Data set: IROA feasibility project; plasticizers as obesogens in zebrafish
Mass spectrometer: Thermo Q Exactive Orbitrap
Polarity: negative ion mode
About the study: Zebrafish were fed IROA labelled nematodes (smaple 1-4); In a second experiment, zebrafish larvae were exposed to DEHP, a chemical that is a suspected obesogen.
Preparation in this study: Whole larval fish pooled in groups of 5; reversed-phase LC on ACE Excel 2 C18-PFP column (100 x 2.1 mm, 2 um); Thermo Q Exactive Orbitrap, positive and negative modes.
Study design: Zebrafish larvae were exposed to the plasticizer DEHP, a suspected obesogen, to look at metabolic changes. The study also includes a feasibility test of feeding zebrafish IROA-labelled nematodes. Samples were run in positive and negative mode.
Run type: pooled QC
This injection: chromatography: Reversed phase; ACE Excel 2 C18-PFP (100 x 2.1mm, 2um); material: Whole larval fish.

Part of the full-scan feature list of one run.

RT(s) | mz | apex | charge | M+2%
44 | 139.997 | 6.8e4 | - | -
44 | 136.932 | 6.1e4 | - | -
44 | 208.917 | 5.9e4 | - | -
44 | 230.975 | 4.9e4 | - | -
44 | 274.982 | 4.7e4 | - | -
44 | 197.985 | 4.3e4 | - | -
44 | 249.001 | 3.7e4 | - | -
44 | 121.944 | 3.3e4 | - | -
44 | 200.009 | 3.1e4 | - | -
44 | 136.909 | 2.8e4 | - | -
44 | 229.980 | 2.5e4 | - | -
44 | 171.009 | 2.5e4 | - | -
44 | 244.017 | 2.3e4 | - | -
44 | 283.015 | 1.9e4 | - | -
44 | 225.986 | 1.9e4 | - | -
44 | 185.972 | 1.7e4 | - | -
44 | 144.995 | 1.6e4 | - | -
45 | 140.994 | 1.4e5 | - | -
45 | 128.035 | 9.6e4 | - | -
45 | 104.954 | 6.9e4 | - | -
45 | 273.987 | 6.0e4 | - | -
45 | 142.991 | 6.0e4 | - | -
45 | 218.993 | 5.7e4 | - | -
45 | 289.020 | 5.5e4 | - | -
45 | 221.851 | 4.9e4 | - | -
45 | 223.848 | 4.8e4 | - | -
45 | 186.969 | 4.7e4 | - | -
45 | 181.917 | 3.9e4 | - | -
45 | 130.017 | 3.7e4 | - | -
45 | 275.091 | 3.7e4 | - | -
45 | 218.030 | 3.7e4 | - | -
45 | 219.028 | 3.4e4 | - | -
45 | 189.005 | 3.2e4 | - | -
45 | 141.994 | 3.1e4 | - | -
45 | 279.925 | 2.6e4 | - | -
45 | 232.093 | 2.5e4 | - | -
45 | 229.882 | 2.5e4 | - | -
45 | 179.014 | 2.5e4 | - | -
45 | 302.996 | 2.4e4 | - | -
45 | 107.012 | 2.4e4 | - | -
45 | 328.971 | 2.3e4 | - | -
45 | 109.008 | 2.1e4 | - | -
45 | 241.013 | 2.1e4 | - | -
45 | 225.845 | 2.1e4 | - | -
45 | 153.015 | 1.9e4 | - | -
45 | 216.012 | 1.8e4 | - | -
45 | 384.013 | 1.7e4 | - | -
45 | 231.879 | 1.6e4 | - | -
45 | 171.889 | 1.5e4 | - | -
45 | 290.015 | 1.1e5 | - | -
45 | 258.023 | 9.9e4 | - | -
45 | 291.013 | 8.7e4 | - | -
45 | 119.947 | 8.0e4 | - | -
45 | 297.074 | 7.8e4 | - | -
45 | 234.008 | 7.7e4 | - | -
45 | 166.924 | 7.4e4 | - | -
45 | 235.004 | 6.0e4 | - | -
45 | 204.017 | 5.2e4 | - | -
45 | 262.038 | 4.8e4 | - | -
45 | 217.997 | 4.2e4 | - | -
45 | 180.900 | 4.0e4 | - | -
45 | 257.025 | 3.2e4 | - | -
45 | 278.015 | 2.7e4 | - | -
45 | 299.070 | 2.6e4 | - | -
45 | 180.881 | 2.4e4 | - | -
45 | 261.041 | 2.3e4 | - | -
45 | 152.054 | 2.1e4 | - | -
45 | 172.989 | 2.1e4 | - | -
45 | 218.975 | 1.9e4 | - | -
45 | 179.056 | 1.8e4 | - | -
45 | 138.929 | 1.8e4 | - | -
45 | 186.038 | 1.7e4 | - | -
45 | 288.023 | 1.7e4 | - | -
45 | 148.949 | 1.6e4 | - | -
45 | 390.073 | 4.9e4 | - | -
45 | 102.056 | 3.0e4 | - | -
45 | 212.062 | 2.9e4 | - | -
45 | 101.981 | 2.9e4 | - | -
45 | 187.861 | 2.7e4 | - | -
45 | 121.012 | 2.6e4 | - | -
45 | 178.018 | 2.5e4 | - | -
45 | 279.012 | 2.3e4 | - | -
45 | 263.034 | 2.2e4 | - | -
45 | 94.980 | 2.1e4 | - | -
45 | 219.011 | 1.8e4 | - | -
45 | 198.038 | 1.8e4 | - | -
45 | 256.028 | 1.7e4 | - | -
45 | 190.002 | 1.2e5 | - | -
45 | 214.014 | 1.0e5 | - | -
45 | 213.018 | 8.8e4 | - | -
45 | 130.992 | 8.8e4 | - | -
45 | 104.020 | 7.6e4 | - | -
45 | 232.046 | 5.7e4 | - | -
45 | 351.092 | 5.6e4 | - | -
45 | 168.028 | 4.3e4 | - | -
45 | 229.998 | 4.0e4 | - | -
45 | 302.110 | 2.9e4 | - | -
45 | 324.092 | 2.4e4 | - | -
45 | 285.943 | 2.0e4 | - | -
45 | 184.006 | 2.0e4 | - | -
